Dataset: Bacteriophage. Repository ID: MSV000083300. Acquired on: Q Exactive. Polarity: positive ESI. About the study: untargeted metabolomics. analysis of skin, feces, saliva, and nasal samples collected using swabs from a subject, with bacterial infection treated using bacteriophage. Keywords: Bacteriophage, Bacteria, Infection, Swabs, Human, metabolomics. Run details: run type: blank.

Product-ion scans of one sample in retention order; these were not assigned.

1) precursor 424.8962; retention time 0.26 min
[90.9767 100 / 91.9069 4 / 153.0737 4 / 220.9345 59 / 288.9222 28 / 378.6528 4]

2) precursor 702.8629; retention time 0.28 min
[51.0738 4 / 74.9662 6 / 90.9767 58 / 105.9220 6 / 134.9349 6 / 158.9639 50 / 226.9511 100 / 294.9387 7 / 362.9279 10 / 408.8933 7 / 515.8210 8]

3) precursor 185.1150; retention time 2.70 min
[60.9707 5 / 79.9234 6 / 84.9598 100 / 102.9639 7 / 102.9702 20 / 104.1125 6 / 120.9805 14 / 136.9723 7 / 143.9970 13 / 158.1915 7 / 162.0070 35 / 180.0188 6 / 185.1154 72]

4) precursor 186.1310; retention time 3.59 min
[61.0109 20 / 74.0967 10 / 75.0263 6 / 77.0054 6 / 79.0212 51 / 81.0003 8 / 84.9598 31 / 93.0365 49 / 95.0158 30 / 102.9703 7 / 107.0522 11 / 134.9104 6 / 135.0072 15 / 140.8330 6 / 145.1041 16 / 163.0034 9 / 163.1147 100 / 163.9407 6 / 181.1259 7]

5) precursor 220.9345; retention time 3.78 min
[90.9766 100 / 155.1497 6 / 174.0884 6 / 174.9847 10 / 198.0007 11]

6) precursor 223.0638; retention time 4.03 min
[94.9871 20 / 103.0839 17 / 115.8389 17 / 139.9218 21 / 176.9806 29 / 199.9973 25 / 223.0643 100]

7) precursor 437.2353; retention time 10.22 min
[64.9779 8 / 80.9481 13 / 90.9768 23 / 107.9667 7 / 119.9022 5 / 168.0910 5 / 216.9242 6 / 228.0099 5 / 264.9804 6 / 322.6657 7 / 357.0891 6 / 437.2357 100]

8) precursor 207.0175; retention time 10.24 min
[115.9640 100 / 116.9718 5 / 133.9745 41 / 156.9906 7 / 165.9909 9 / 184.0014 15]
